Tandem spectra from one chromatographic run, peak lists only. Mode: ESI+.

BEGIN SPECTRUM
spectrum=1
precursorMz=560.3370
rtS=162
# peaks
99.047=0.065
120.078=0.110
125.062=0.123
133.084=0.113
144.982=0.074
161.056=0.097
177.108=0.106
181.048=0.190
201.052=0.074
211.132=0.065
221.138=0.123
225.033=0.077
227.167=0.068
235.055=0.065
239.145=0.071
240.149=0.081
261.132=0.106
265.105=0.068
298.110=0.068
307.078=0.065
344.099=0.071
353.217=0.216
362.165=0.071
367.204=0.090
373.194=0.065
379.206=0.087
393.203=0.065
411.242=0.065
412.222=0.068
432.673=0.065
503.293=0.081
543.302=1.000
544.302=0.384
545.301=0.132
547.332=0.552
560.330=0.455
END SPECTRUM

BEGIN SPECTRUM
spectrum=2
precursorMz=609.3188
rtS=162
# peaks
99.041=0.226
110.061=0.250
129.057=0.226
167.067=0.262
181.045=0.262
207.027=0.286
223.143=0.250
262.042=0.321
265.138=0.238
267.155=0.214
270.071=0.298
271.095=0.298
295.153=0.357
299.131=0.226
303.046=1.000
319.144=0.226
342.089=0.238
343.099=0.226
353.187=0.202
365.132=0.690
366.139=0.405
403.126=0.286
465.097=0.310
484.264=0.250
490.774=0.226
519.195=0.226
520.242=0.298
555.187=0.238
573.946=0.310
589.340=0.321
595.914=0.226
600.285=0.298
606.222=0.964
606.365=0.381
607.232=0.774
607.732=0.226
END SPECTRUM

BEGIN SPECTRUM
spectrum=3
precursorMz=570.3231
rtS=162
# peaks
129.073=0.148
129.109=0.130
140.048=0.117
181.050=0.123
189.094=0.204
212.104=0.123
219.100=0.204
226.105=0.173
227.092=0.117
237.113=0.303
240.078=0.142
249.112=0.136
250.118=0.136
267.149=0.154
268.127=0.117
273.154=0.136
280.231=0.123
281.131=0.130
285.265=0.117
311.152=0.117
315.178=0.130
324.075=0.130
327.078=0.117
341.023=0.148
345.140=0.136
357.955=0.136
365.137=0.117
366.088=0.117
399.657=0.142
401.166=0.161
434.229=0.142
530.129=0.161
541.056=0.142
567.285=0.235
568.415=0.142
570.316=1.000
END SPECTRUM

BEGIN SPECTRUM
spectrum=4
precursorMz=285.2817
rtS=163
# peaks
99.080=0.418
101.061=0.655
103.074=0.618
109.102=0.618
111.116=0.400
123.083=0.400
125.094=0.400
133.083=0.418
135.117=1.000
137.132=0.400
139.111=0.418
143.094=0.454
144.073=0.491
150.137=0.473
153.058=0.418
155.087=0.400
172.098=0.418
173.148=0.509
174.168=0.454
177.162=0.436
181.161=0.436
187.168=0.709
199.064=0.400
202.103=0.491
209.189=0.509
213.088=0.436
215.199=0.746
229.062=0.400
229.217=0.782
239.112=0.400
242.143=0.454
247.134=0.400
251.123=0.509
266.259=0.673
267.174=0.582
283.149=0.855
END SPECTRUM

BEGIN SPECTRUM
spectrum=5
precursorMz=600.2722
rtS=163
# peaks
110.074=0.059
133.100=0.065
141.069=0.065
159.079=0.130
163.073=0.065
171.083=0.065
174.068=0.065
187.073=0.090
188.081=0.079
189.089=0.093
190.091=0.068
199.064=0.062
204.076=0.104
207.105=0.065
215.096=0.068
219.099=0.073
231.100=0.062
234.084=0.059
249.111=1.000
250.114=0.363
251.126=0.130
265.102=0.068
267.122=0.625
268.124=0.144
269.126=0.068
277.128=0.068
280.068=0.062
299.967=0.073
356.171=0.087
357.196=0.068
417.153=0.065
496.155=0.062
496.189=0.082
517.150=0.065
540.188=0.062
587.325=0.335
END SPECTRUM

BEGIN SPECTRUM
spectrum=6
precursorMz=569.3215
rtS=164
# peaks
130.043=0.033
132.030=0.036
158.077=0.033
181.045=0.114
189.094=0.068
202.097=0.040
219.099=0.106
221.977=0.041
237.107=0.058
249.113=0.049
252.074=0.033
255.089=0.033
259.035=0.041
267.155=0.036
269.134=0.033
284.153=0.035
287.153=0.031
293.120=0.035
299.145=0.033
305.158=0.031
323.134=0.038
323.181=0.031
340.128=0.035
343.109=0.035
363.131=0.035
379.105=0.036
386.113=0.035
426.057=0.033
466.248=0.036
565.283=0.053
566.286=0.472
566.790=0.045
567.060=0.038
567.290=0.218
567.357=0.033
569.314=1.000
END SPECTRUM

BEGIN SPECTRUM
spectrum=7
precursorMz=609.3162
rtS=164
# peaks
109.025=0.036
129.064=0.046
195.082=0.034
211.115=0.034
234.145=0.034
247.065=0.034
265.141=0.041
266.071=0.037
286.130=0.036
294.142=0.037
303.049=0.136
309.166=0.029
325.150=0.041
326.154=0.051
337.099=0.032
359.160=0.034
365.135=0.167
367.173=0.046
368.199=0.032
370.216=0.036
388.116=0.036
395.151=0.039
465.103=0.031
475.246=0.043
477.215=0.034
482.481=0.041
589.332=0.078
591.330=0.027
606.214=0.022
606.367=0.032
607.236=0.204
609.309=1.000
END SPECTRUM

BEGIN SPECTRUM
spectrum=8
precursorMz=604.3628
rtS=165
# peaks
100.048=0.057
122.082=0.065
133.988=0.057
137.097=0.062
138.088=0.057
149.061=0.057
150.065=0.059
155.073=0.097
167.068=0.057
173.080=0.113
177.105=0.105
201.120=0.059
208.058=0.057
213.125=0.057
265.137=0.057
268.129=0.075
269.115=0.062
287.143=0.057
290.108=0.059
305.154=0.094
325.110=0.100
327.207=0.067
347.149=0.065
348.235=0.057
359.134=0.059
365.138=0.102
418.047=0.057
424.245=0.062
475.207=0.059
481.260=0.108
499.547=0.059
521.140=0.062
553.058=0.062
587.325=1.000
588.334=0.208
589.332=0.067
END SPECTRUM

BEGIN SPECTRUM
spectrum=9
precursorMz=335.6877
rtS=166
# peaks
130.981=0.233
139.050=0.233
143.116=0.302
152.034=0.302
167.068=0.233
173.083=0.244
209.077=0.244
209.155=0.233
223.167=0.221
230.098=0.221
237.004=0.221
248.063=0.279
252.119=0.267
259.237=0.221
260.105=0.244
267.044=0.221
275.151=0.221
277.144=0.256
280.191=0.244
281.169=0.256
287.141=0.326
298.202=0.221
305.163=0.302
316.182=0.221
316.673=0.221
317.151=0.349
317.186=0.221
317.300=0.221
319.052=0.221
321.093=0.267
321.204=0.267
324.699=0.256
327.078=0.244
327.168=1.000
327.674=0.523
334.180=0.477
END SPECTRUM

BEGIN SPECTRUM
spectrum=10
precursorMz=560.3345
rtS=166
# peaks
103.060=0.054
133.086=0.054
137.060=0.072
138.062=0.044
151.038=0.042
151.099=0.046
167.072=0.048
177.112=0.070
181.048=0.072
199.053=0.046
217.098=0.060
225.077=0.044
239.148=0.052
249.041=0.042
265.159=0.066
288.158=0.046
289.097=0.048
305.154=0.066
309.192=0.074
337.098=0.058
343.110=0.050
353.213=0.074
371.223=0.062
393.203=0.056
417.162=0.044
459.276=0.050
476.113=0.054
499.285=0.054
501.553=0.050
503.309=0.062
504.326=0.058
513.940=0.046
533.223=0.066
543.299=1.000
544.301=0.273
547.330=0.470
END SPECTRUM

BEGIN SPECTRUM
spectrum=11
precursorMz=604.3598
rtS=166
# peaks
111.046=0.049
133.086=0.093
145.016=0.051
151.037=0.049
155.072=0.051
167.065=0.056
169.047=0.054
176.981=0.051
177.107=0.110
181.053=0.047
200.103=0.051
221.132=0.056
265.066=0.049
265.102=0.047
287.139=0.047
293.134=0.051
313.082=0.049
321.129=0.070
329.195=0.051
349.182=0.084
361.084=0.051
420.041=0.051
437.243=0.079
474.206=0.051
499.285=0.056
510.111=0.049
513.286=0.063
543.329=0.054
544.290=0.068
570.320=0.054
587.325=1.000
588.327=0.353
588.642=0.063
589.334=0.082
591.360=0.065
601.248=0.049
END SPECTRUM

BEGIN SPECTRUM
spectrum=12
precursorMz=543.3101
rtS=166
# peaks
99.041=0.076
121.102=0.095
123.041=0.080
133.086=0.142
158.065=0.073
159.099=0.073
164.039=0.080
169.078=0.080
177.116=0.120
181.047=0.189
189.089=0.073
191.106=0.076
199.059=0.084
217.061=0.069
219.101=0.211
221.133=0.113
233.075=0.073
238.117=0.076
239.148=0.073
252.106=0.084
265.171=0.087
281.131=0.073
283.152=0.171
327.199=0.080
331.153=0.102
333.163=0.073
343.099=0.164
345.133=0.076
365.143=0.105
396.171=0.084
400.146=0.080
489.992=0.098
499.277=0.102
499.382=0.073
507.499=0.120
541.258=1.000
END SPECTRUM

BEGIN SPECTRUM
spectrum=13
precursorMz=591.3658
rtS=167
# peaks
117.088=0.071
131.072=0.068
133.084=0.628
134.090=0.062
137.050=0.062
155.065=0.065
159.136=0.071
169.094=0.068
171.080=0.068
175.096=0.107
177.111=1.000
178.109=0.065
187.087=0.065
221.137=0.202
222.136=0.107
265.158=0.199
280.206=0.083
303.081=0.119
337.161=0.068
351.182=0.095
353.210=0.098
357.952=0.074
364.079=0.068
380.725=0.083
397.241=0.071
404.125=0.077
441.267=0.071
445.160=0.074
470.352=0.065
519.208=0.071
525.290=0.098
529.305=0.074
547.332=0.080
549.501=0.074
588.331=0.188
591.359=0.461
END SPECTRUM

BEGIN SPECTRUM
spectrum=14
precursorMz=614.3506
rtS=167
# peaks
113.134=0.189
127.036=0.165
128.058=0.158
134.085=0.173
147.113=0.165
151.039=0.181
181.042=0.158
193.057=0.165
201.049=0.165
209.088=0.165
211.095=0.165
213.081=0.331
251.088=0.165
271.154=0.173
291.078=0.165
291.112=0.228
297.116=0.165
303.048=1.000
311.143=0.189
313.121=0.181
335.149=0.189
343.102=0.158
355.185=0.158
357.173=0.165
361.118=0.158
365.134=0.236
367.040=0.165
379.186=0.181
417.143=0.268
419.935=0.165
435.152=0.394
448.534=0.189
465.100=0.205
520.641=0.181
594.600=0.173
612.321=0.410
END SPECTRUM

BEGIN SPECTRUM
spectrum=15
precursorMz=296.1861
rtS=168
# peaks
109.102=0.082
111.073=0.075
133.083=0.142
135.088=0.071
145.099=0.078
146.093=0.082
152.039=0.075
155.100=0.110
156.104=0.085
159.079=0.075
164.087=0.082
177.112=0.071
181.048=0.121
187.082=0.071
196.171=0.100
199.129=0.093
221.137=0.093
229.999=0.082
235.122=0.078
239.237=0.477
240.237=0.107
252.164=0.117
255.230=0.089
257.246=1.000
258.248=0.178
259.112=0.121
261.228=0.078
275.260=0.253
276.129=0.075
279.136=0.242
279.194=0.093
280.144=0.075
281.142=0.117
285.159=0.078
287.099=0.075
290.715=0.089
END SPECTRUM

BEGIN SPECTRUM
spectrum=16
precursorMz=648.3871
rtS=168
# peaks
95.044=0.050
125.058=0.101
126.061=0.047
129.054=0.059
133.084=0.073
139.073=0.054
155.070=0.050
173.079=0.057
177.107=0.057
181.059=0.045
204.987=0.054
215.088=0.045
217.080=0.052
259.105=0.047
269.088=0.050
287.149=0.047
289.100=0.045
305.155=0.109
307.144=0.045
315.157=0.045
337.105=0.099
338.099=0.045
349.196=0.059
366.180=0.047
384.216=0.052
411.217=0.066
508.182=0.061
515.085=0.054
525.291=0.080
543.308=0.050
560.084=0.047
619.423=0.066
631.352=1.000
632.358=0.302
634.349=0.061
648.378=0.866
END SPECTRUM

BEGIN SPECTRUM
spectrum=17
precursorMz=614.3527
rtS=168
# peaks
140.077=0.106
166.059=0.148
181.051=0.127
209.079=0.095
211.092=0.106
233.077=0.101
239.124=0.111
247.128=0.101
253.114=0.111
265.154=0.106
267.151=0.101
281.107=0.106
284.068=0.106
303.048=1.000
304.054=0.243
305.058=0.175
323.080=0.095
325.102=0.085
351.184=0.095
353.198=0.106
355.199=0.079
368.993=0.116
377.693=0.153
397.137=0.101
415.154=0.111
417.149=0.079
435.158=0.127
454.262=0.132
465.179=0.127
466.106=0.132
569.309=0.095
605.778=0.101
606.306=0.106
611.313=0.328
611.392=0.180
612.324=0.212
END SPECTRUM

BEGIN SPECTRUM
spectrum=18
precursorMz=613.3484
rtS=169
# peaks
133.088=0.016
159.116=0.015
171.072=0.015
177.107=0.016
182.096=0.016
197.086=0.017
215.106=0.016
241.071=0.031
289.107=0.015
297.174=0.024
303.049=0.113
304.054=0.021
309.067=0.015
315.115=0.017
352.209=0.015
352.880=0.015
369.231=0.019
371.142=0.018
382.138=0.017
407.119=0.018
414.101=0.016
417.114=0.016
429.725=0.016
435.160=0.018
465.108=0.024
494.136=0.016
494.662=0.016
534.965=0.016
587.355=0.019
593.369=0.019
593.689=0.016
609.301=0.059
610.312=0.281
610.395=0.036
611.313=0.140
613.340=1.000
END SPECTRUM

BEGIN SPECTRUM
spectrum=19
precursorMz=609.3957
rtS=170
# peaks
133.086=0.171
162.094=0.059
166.024=0.052
177.113=0.290
178.115=0.094
189.056=0.049
221.139=0.126
222.140=0.070
245.082=0.054
265.167=0.075
271.186=0.066
291.040=0.052
295.101=0.054
303.048=0.258
307.152=0.056
309.189=0.117
327.204=0.049
353.215=0.148
365.129=0.155
367.147=0.075
397.250=0.080
398.259=0.049
403.130=0.049
449.128=0.049
548.336=0.049
572.670=0.054
589.336=0.124
589.655=0.052
591.359=1.000
591.801=0.066
592.358=0.316
593.361=0.251
595.652=0.052
603.549=0.073
606.360=0.080
607.621=0.068
END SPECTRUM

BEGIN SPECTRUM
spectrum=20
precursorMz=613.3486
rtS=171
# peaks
129.007=0.017
153.051=0.034
165.988=0.019
172.970=0.018
176.101=0.030
181.049=0.021
213.110=0.017
216.087=0.020
252.040=0.017
273.105=0.019
297.181=0.021
299.158=0.021
300.735=0.022
303.043=0.034
313.114=0.028
362.207=0.018
364.185=0.020
366.139=0.027
367.143=0.021
369.217=0.030
417.145=0.029
428.749=0.020
451.200=0.018
471.871=0.018
501.157=0.026
503.144=0.019
508.160=0.018
522.821=0.023
530.926=0.023
531.640=0.022
609.307=0.064
610.314=0.355
610.388=0.045
611.313=0.317
611.390=0.038
613.340=1.000
END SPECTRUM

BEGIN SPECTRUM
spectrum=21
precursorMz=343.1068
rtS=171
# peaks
99.041=0.104
105.032=0.187
106.038=0.077
107.049=0.064
121.069=0.064
128.060=0.068
131.011=0.080
133.083=0.068
137.020=0.064
137.058=0.212
155.072=0.089
163.074=0.362
163.149=0.080
164.077=0.184
180.936=0.064
181.048=1.000
182.052=0.172
183.056=0.071
183.103=0.071
189.102=0.080
199.059=0.236
201.182=0.077
202.077=0.064
210.065=0.068
223.134=0.068
230.038=0.080
235.129=0.068
250.103=0.068
251.977=0.080
261.135=0.068
285.128=0.077
295.127=0.110
323.181=0.064
325.090=0.344
325.150=0.074
326.091=0.114
END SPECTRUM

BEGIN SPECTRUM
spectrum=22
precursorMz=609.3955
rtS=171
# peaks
133.088=0.152
153.058=0.041
175.095=0.039
177.112=0.193
202.018=0.043
219.126=0.041
221.139=0.107
260.102=0.043
260.179=0.049
265.165=0.119
267.156=0.109
269.157=0.053
290.098=0.041
303.048=0.072
307.145=0.041
307.228=0.041
311.147=0.055
327.201=0.060
353.223=0.080
365.133=0.094
366.146=0.047
367.166=0.053
371.217=0.062
456.014=0.047
469.391=0.047
485.297=0.047
488.166=0.051
493.164=0.045
502.479=0.049
503.303=0.064
529.785=0.053
589.330=0.070
591.357=1.000
592.354=0.255
593.359=0.076
606.354=0.084
END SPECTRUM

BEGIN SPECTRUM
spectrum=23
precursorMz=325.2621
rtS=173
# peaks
95.084=0.067
107.068=0.113
128.063=0.070
133.087=0.067
137.058=0.110
141.163=0.067
146.097=0.064
148.038=0.073
151.075=0.064
153.120=0.064
162.044=0.070
163.076=0.083
163.131=0.284
164.137=0.064
168.962=0.064
181.051=0.073
185.178=0.067
195.168=0.064
203.110=0.110
207.219=0.064
208.136=0.076
209.118=0.073
215.196=0.064
218.070=0.067
229.209=0.073
233.154=0.076
234.108=0.064
241.214=0.064
267.266=0.110
285.277=1.000
286.279=0.150
295.125=0.092
295.275=0.067
303.286=0.315
306.124=0.067
323.140=0.067
END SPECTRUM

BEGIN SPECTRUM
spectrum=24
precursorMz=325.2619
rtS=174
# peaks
99.078=0.090
101.098=0.097
107.069=0.147
109.101=0.122
111.041=0.086
111.121=0.158
121.065=0.086
123.123=0.075
129.054=0.079
133.086=0.211
137.059=0.258
147.079=0.079
149.131=0.075
151.071=0.093
151.156=0.079
155.097=0.111
159.141=0.090
163.131=0.642
163.159=0.086
166.077=0.075
177.112=0.151
183.098=0.075
208.053=0.079
219.198=0.097
234.097=0.086
239.151=0.108
249.260=0.179
264.106=0.082
265.242=0.115
267.266=0.161
268.267=0.122
285.277=1.000
286.281=0.194
295.135=0.111
303.285=0.538
304.287=0.118
END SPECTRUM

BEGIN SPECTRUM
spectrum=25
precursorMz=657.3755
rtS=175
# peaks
111.044=0.038
123.055=0.033
133.093=0.036
135.100=0.033
151.041=0.042
160.131=0.034
166.065=0.049
170.085=0.034
181.051=0.077
193.082=0.034
222.060=0.051
283.054=0.036
296.102=0.033
312.091=0.033
317.140=0.036
343.093=0.062
343.137=0.046
345.155=0.033
353.213=0.033
363.244=0.033
372.952=0.041
381.233=0.036
393.208=0.034
592.289=0.038
618.325=0.038
631.370=0.038
633.240=0.039
637.397=0.057
639.358=0.039
653.334=0.305
653.413=0.052
654.337=1.000
654.410=0.091
655.276=0.034
655.342=0.581
655.417=0.051
END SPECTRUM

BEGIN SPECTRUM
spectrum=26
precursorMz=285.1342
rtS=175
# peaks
93.069=0.423
98.105=0.500
103.075=0.423
105.067=0.365
109.102=1.000
111.077=0.442
111.113=0.365
113.125=0.384
115.077=0.519
126.135=0.538
127.151=0.500
130.036=0.365
131.111=0.384
135.112=0.519
145.121=0.384
155.065=0.384
163.151=0.404
177.163=0.404
179.106=0.384
182.106=0.404
191.178=0.461
201.189=0.500
203.107=0.384
205.121=0.384
205.169=0.384
209.121=0.615
213.125=0.538
219.207=0.442
221.154=0.384
223.137=0.461
223.205=0.481
229.218=0.384
244.069=0.577
265.255=0.827
269.128=0.404
283.154=0.923
END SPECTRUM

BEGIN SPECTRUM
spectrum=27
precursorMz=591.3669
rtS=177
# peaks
131.068=0.130
133.085=0.944
134.086=0.046
135.088=0.072
161.116=0.089
175.095=0.142
177.111=1.000
178.115=0.128
217.054=0.044
219.121=0.077
221.137=0.428
223.151=0.068
239.147=0.089
265.163=0.286
284.182=0.053
287.146=0.046
309.188=0.177
310.188=0.046
353.219=0.168
354.218=0.104
371.224=0.058
372.232=0.054
397.239=0.160
398.249=0.046
415.256=0.046
441.266=0.070
459.276=0.119
486.318=0.046
503.299=0.067
504.304=0.053
547.329=0.130
549.337=0.068
553.806=0.046
568.106=0.051
573.338=0.053
588.406=0.054
END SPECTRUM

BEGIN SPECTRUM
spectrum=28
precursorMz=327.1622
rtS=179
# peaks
107.069=0.119
110.103=0.082
123.117=0.086
124.080=0.086
132.048=0.090
133.086=0.313
137.059=0.175
137.094=0.078
144.076=0.097
151.072=0.104
152.020=0.093
155.095=0.090
163.079=0.086
163.108=0.078
163.130=0.351
167.142=0.116
177.110=0.205
179.106=0.082
182.069=0.093
191.164=0.078
195.098=0.090
204.975=0.090
227.047=0.082
233.093=0.082
237.090=0.127
253.120=0.086
267.269=0.209
268.085=0.082
283.137=0.116
283.174=0.104
285.278=1.000
286.281=0.388
291.098=0.119
295.134=0.123
303.287=0.343
327.161=0.127
END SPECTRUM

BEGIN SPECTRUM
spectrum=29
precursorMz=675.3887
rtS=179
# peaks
99.044=0.070
111.045=0.041
130.070=0.048
133.086=0.260
137.058=0.095
149.095=0.039
151.040=0.039
152.916=0.104
155.070=0.087
163.078=0.053
173.077=0.128
177.112=0.080
205.101=0.044
221.140=0.066
227.074=0.049
243.122=0.049
261.130=0.100
265.158=0.065
283.173=0.060
305.160=0.058
328.197=0.077
331.174=0.044
349.188=0.085
353.224=0.041
371.228=0.068
393.207=0.112
438.223=0.043
525.298=0.077
543.288=0.073
587.315=0.061
627.743=0.048
631.354=0.061
672.450=0.048
673.337=0.116
673.473=0.043
675.379=1.000
END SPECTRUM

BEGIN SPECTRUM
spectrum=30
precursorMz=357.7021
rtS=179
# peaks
105.031=0.053
133.085=0.168
163.075=0.175
177.110=0.088
197.109=0.083
208.099=0.078
217.108=0.058
219.122=0.091
230.116=0.132
232.130=0.082
233.068=0.057
241.137=0.113
250.140=0.058
252.126=0.050
261.137=0.050
274.139=0.132
285.157=0.070
303.139=0.107
305.157=0.082
338.192=0.372
338.695=0.138
339.192=0.090
340.209=0.438
340.704=0.087
346.703=0.072
347.206=0.076
348.722=0.213
349.183=1.000
349.685=0.296
349.723=0.055
350.183=0.091
351.200=0.327
351.702=0.070
355.212=0.052
355.717=0.052
END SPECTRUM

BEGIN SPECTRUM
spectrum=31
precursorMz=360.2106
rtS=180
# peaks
105.032=0.233
133.085=0.577
163.074=0.566
164.078=0.110
173.082=0.113
175.096=0.132
188.103=0.173
208.100=0.135
210.117=0.140
219.121=0.324
230.109=0.137
232.128=0.126
241.135=0.225
243.125=0.088
261.133=0.096
263.147=0.099
274.136=0.137
283.168=0.107
303.137=0.154
305.160=0.143
325.195=0.096
335.072=0.085
340.209=0.085
340.710=0.143
341.230=0.107
349.186=0.907
349.686=0.352
350.184=0.195
351.199=1.000
351.699=0.308
357.663=0.190
358.274=0.085
END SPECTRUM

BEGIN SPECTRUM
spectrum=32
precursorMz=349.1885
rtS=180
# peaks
124.081=0.042
133.085=0.161
139.050=0.048
143.066=0.038
155.102=0.048
177.110=0.109
185.114=1.000
186.085=0.068
186.122=0.098
187.117=0.085
199.124=0.057
208.097=0.071
219.121=0.051
221.140=0.130
232.125=0.065
239.148=0.041
241.138=0.051
243.148=0.089
283.177=0.048
285.159=0.054
287.171=0.066
296.181=0.066
329.152=0.045
338.195=0.149
338.690=0.113
339.195=0.051
339.699=0.059
340.208=0.440
340.709=0.116
341.212=0.058
347.194=0.040
END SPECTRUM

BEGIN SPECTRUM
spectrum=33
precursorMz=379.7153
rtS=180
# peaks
99.045=0.062
133.085=0.153
144.074=0.065
216.087=0.067
229.047=0.098
230.112=0.093
241.132=0.062
252.130=0.114
263.157=0.080
265.147=0.104
274.146=0.104
285.169=0.101
290.132=0.065
296.152=0.065
304.113=0.065
304.207=0.075
305.155=0.073
338.198=0.062
347.167=0.073
349.174=0.070
353.108=0.065
357.166=0.088
360.208=0.308
360.708=0.326
361.202=0.109
368.724=0.238
369.219=0.096
370.229=0.078
371.195=1.000
371.700=0.249
372.199=0.212
372.702=0.096
375.199=0.075
377.226=0.111
378.096=0.067
379.713=0.218
END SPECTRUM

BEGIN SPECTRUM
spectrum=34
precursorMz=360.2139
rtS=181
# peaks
105.034=0.107
133.086=0.361
134.091=0.109
155.065=0.096
162.067=0.098
163.075=0.533
166.087=0.101
175.096=0.090
177.112=0.197
196.083=0.115
219.123=0.254
221.134=0.120
241.136=0.303
255.143=0.117
261.133=0.093
262.142=0.076
263.147=0.156
276.157=0.142
285.162=0.172
287.146=0.087
305.156=0.188
327.199=0.085
331.175=0.090
340.209=0.093
348.719=0.104
349.186=0.292
349.236=0.085
349.696=0.087
351.199=1.000
351.702=0.331
352.197=0.109
357.658=0.087
END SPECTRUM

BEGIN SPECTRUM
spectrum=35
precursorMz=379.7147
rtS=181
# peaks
114.089=0.103
133.086=0.357
158.102=0.092
177.112=0.294
189.106=0.103
207.053=0.103
208.103=0.125
219.125=0.143
223.089=0.096
241.138=0.180
261.132=0.088
263.152=0.162
294.183=0.154
296.155=0.088
316.189=0.107
316.691=0.114
318.164=0.158
327.168=0.096
349.190=0.096
360.167=0.088
360.205=0.562
360.705=0.268
362.204=0.088
368.720=0.243
369.218=0.265
369.719=0.129
370.212=0.092
371.196=1.000
371.700=0.393
372.702=0.210
378.208=0.129
END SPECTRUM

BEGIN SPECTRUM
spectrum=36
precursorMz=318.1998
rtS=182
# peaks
89.059=0.116
105.071=0.089
111.073=0.065
124.082=0.111
133.085=0.914
146.109=0.067
149.057=0.100
150.063=0.065
155.098=0.431
156.101=0.073
167.031=0.116
168.110=0.084
173.109=0.065
176.072=0.065
176.096=0.062
177.111=1.000
178.113=0.070
183.104=0.062
189.124=0.067
199.123=0.272
202.118=0.078
207.076=0.065
221.137=0.337
225.140=0.105
234.032=0.067
243.152=0.340
261.101=0.070
265.161=0.113
266.170=0.086
267.184=0.070
274.167=0.065
283.157=0.073
296.177=0.111
296.681=0.070
301.166=0.108
309.194=0.078
END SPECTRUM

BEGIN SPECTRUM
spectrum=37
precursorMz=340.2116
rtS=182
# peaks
119.085=0.091
122.084=0.087
124.078=0.102
133.084=1.000
155.099=0.133
163.074=0.337
168.102=0.102
177.112=0.356
188.102=0.095
197.114=0.091
199.125=0.447
209.081=0.087
210.119=0.261
219.119=0.102
221.136=0.375
232.142=0.106
243.148=0.163
252.046=0.091
254.145=0.197
265.170=0.087
287.176=0.091
306.134=0.121
309.144=0.091
309.186=0.136
318.714=0.099
320.136=0.102
320.218=0.087
327.204=0.133
329.191=0.326
329.685=0.163
330.187=0.163
337.666=0.110
338.108=0.314
338.161=0.151
338.199=0.201
END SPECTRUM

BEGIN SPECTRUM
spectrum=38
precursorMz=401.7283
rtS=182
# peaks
95.088=0.043
99.045=0.043
133.083=0.082
177.111=0.044
211.092=0.293
212.093=0.079
230.107=0.093
235.103=0.046
247.095=0.054
252.128=0.062
261.130=0.043
263.147=0.050
274.142=0.097
296.150=0.072
327.106=0.063
340.180=0.072
347.170=0.050
349.183=0.090
351.115=0.047
371.202=0.066
375.195=0.056
376.207=0.054
382.217=0.406
382.719=0.107
383.149=0.071
390.733=0.288
391.189=0.074
391.231=0.175
391.742=0.043
392.237=0.056
393.210=1.000
393.711=0.343
394.213=0.079
394.714=0.071
399.187=0.050
399.748=0.056
END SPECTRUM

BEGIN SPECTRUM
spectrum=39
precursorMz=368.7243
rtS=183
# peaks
129.054=0.037
133.084=0.173
144.079=0.031
148.050=0.046
151.098=0.034
155.102=0.043
177.110=0.057
185.115=0.037
191.142=0.040
195.121=0.032
197.109=0.047
208.101=0.044
218.125=0.061
219.122=0.065
221.135=0.068
236.138=0.161
241.134=0.232
252.126=0.044
263.147=0.102
272.164=0.043
274.135=0.033
283.172=0.035
285.161=0.069
305.154=0.065
307.178=0.038
332.178=0.034
338.187=0.045
359.179=0.062
360.205=1.000
360.706=0.313
361.206=0.081
361.709=0.049
366.138=0.041
367.176=0.052
367.207=0.126
END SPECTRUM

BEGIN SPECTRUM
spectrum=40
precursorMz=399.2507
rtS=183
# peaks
133.086=0.105
156.056=0.105
159.079=0.074
167.070=0.146
177.107=0.093
187.079=0.068
211.093=0.443
212.091=0.072
217.085=0.308
231.101=0.063
261.131=0.078
272.107=0.063
277.092=0.070
281.080=0.076
293.677=0.074
315.085=0.108
330.105=0.143
331.116=0.103
331.172=0.074
343.111=0.105
351.200=0.061
362.184=0.063
371.148=0.086
371.192=0.124
372.150=0.063
382.217=1.000
382.720=0.205
383.148=0.211
390.730=0.612
391.197=0.105
391.234=0.283
393.209=0.933
393.713=0.338
394.216=0.137
397.189=0.103
399.245=0.101
END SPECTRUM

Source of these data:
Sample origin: Homo sapiens
Mass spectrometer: maXis
Preparation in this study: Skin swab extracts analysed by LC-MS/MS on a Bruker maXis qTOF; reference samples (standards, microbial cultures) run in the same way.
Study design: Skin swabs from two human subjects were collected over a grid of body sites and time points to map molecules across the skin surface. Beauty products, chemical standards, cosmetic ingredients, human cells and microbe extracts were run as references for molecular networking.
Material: skin swab
Project: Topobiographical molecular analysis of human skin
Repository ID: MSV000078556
